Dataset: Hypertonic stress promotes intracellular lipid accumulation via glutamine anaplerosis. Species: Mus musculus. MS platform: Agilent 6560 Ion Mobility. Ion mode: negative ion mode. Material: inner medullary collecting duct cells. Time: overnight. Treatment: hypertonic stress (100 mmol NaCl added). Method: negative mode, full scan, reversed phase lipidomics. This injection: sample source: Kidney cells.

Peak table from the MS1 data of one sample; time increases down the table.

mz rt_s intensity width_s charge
276.9970 586 1.3e4 31 -
429.0139 586 8.7e3 11 -
337.0081 587 9.9e3 9 -
267.0063 587 8.6e3 19 -
569.0258 588 1.2e4 201 -
754.5026 589 1.5e4 9 1
369.0045 590 1.2e4 17 -
387.0124 590 1.1e4 22 -
207.0051 590 8.5e3 20 -
371.0099 591 1.1e4 263 -
367.0093 591 1.1e4 179 -
303.0013 591 8.8e3 27 -
214.9944 591 8.6e3 128 -
293.0007 591 8.2e3 22 -
304.9980 592 1.1e4 20 -
738.5073 592 9.9e3 8 -
820.5693 598 1.6e4 17 1
423.0108 604 1.5e4 322 -
517.0199 604 1.0e4 132 -
337.0273 604 1.0e4 8 -
305.0201 604 9.9e3 20 -
645.0268 604 8.9e3 9 -
487.0189 605 1.4e4 349 -
717.5136 605 1.4e4 5 1
818.5507 605 8.9e3 29 -
635.0292 605 8.5e3 10 -
291.0059 606 1.9e4 275 -
336.9998 606 1.1e4 16 -
862.5804 607 2.5e4 19 1
817.5020 607 2.0e4 18 1
846.5849 607 1.9e4 20 1
309.0004 607 1.7e4 225 -
547.0235 607 1.3e4 337 -
273.0096 607 1.1e4 12 -
251.0032 607 8.6e3 22 -
679.5693 607 7.6e3 8 -
341.0050 608 1.8e4 289 -
347.0071 608 1.0e4 77 -
754.5027 608 7.9e3 10 -
274.9987 609 1.2e4 78 -
335.0053 609 1.1e4 52 -
241.0062 611 1.3e4 90 -
287.0013 611 1.3e4 7 -
224.9983 611 1.2e4 219 -
759.0417 611 1.0e4 269 -
252.9907 611 8.8e3 125 -
351.0072 612 1.7e4 201 -
263.0039 612 9.5e3 11 -
720.4801 612 9.0e3 18 -
879.5024 613 1.4e4 9 -
242.9875 613 1.2e4 30 -
243.0046 613 1.0e4 30 -
273.0074 613 9.5e3 7 -
738.5077 613 7.9e3 12 -
780.5177 614 1.2e4 21 1
264.9912 614 1.1e4 29 -
631.0292 614 1.0e4 325 -
844.5707 614 9.1e3 33 1
577.5190 614 7.8e3 9 -
313.0062 615 1.2e4 41 -
325.0019 615 1.1e4 131 -
311.0046 615 8.8e3 126 -
271.0057 615 8.1e3 22 -
192.9907 616 1.3e4 295 -
419.0137 616 1.1e4 164 -
305.0077 616 1.1e4 13 -
867.5172 616 8.7e3 10 1
435.0135 617 1.2e4 328 -
250.9939 617 9.3e3 14 -
839.0493 617 8.8e3 328 -
449.0152 618 1.2e4 83 -
551.0252 618 1.2e4 333 -
617.0294 618 9.8e3 323 -
214.9947 618 8.7e3 53 -
915.5981 619 1.9e4 7 1
1191.7693 619 1.2e4 7 1
269.0012 620 1.4e4 123 -
843.5203 620 1.1e4 21 -
735.0421 620 1.0e4 322 -
489.0154 620 9.2e3 10 -
293.0000 620 8.5e3 11 -
413.0126 621 1.2e4 240 -
367.0090 621 1.1e4 63 -
443.0158 621 1.1e4 298 -
335.0073 621 1.0e4 11 -
276.9965 622 1.2e4 35 -
254.9957 622 1.1e4 15 -
507.0219 622 1.1e4 198 -
675.0359 622 1.0e4 330 -
538.4918 622 9.5e3 21 -
353.0075 623 1.2e4 172 -
297.0021 623 1.1e4 35 -
294.9992 623 9.4e3 25 -
373.0099 624 1.7e4 328 -
441.0109 624 1.1e4 75 -
329.0061 624 1.0e4 88 -
315.0060 624 1.0e4 67 -
789.0448 624 9.7e3 321 -
323.0098 625 1.7e4 276 -
226.9965 625 1.5e4 230 -
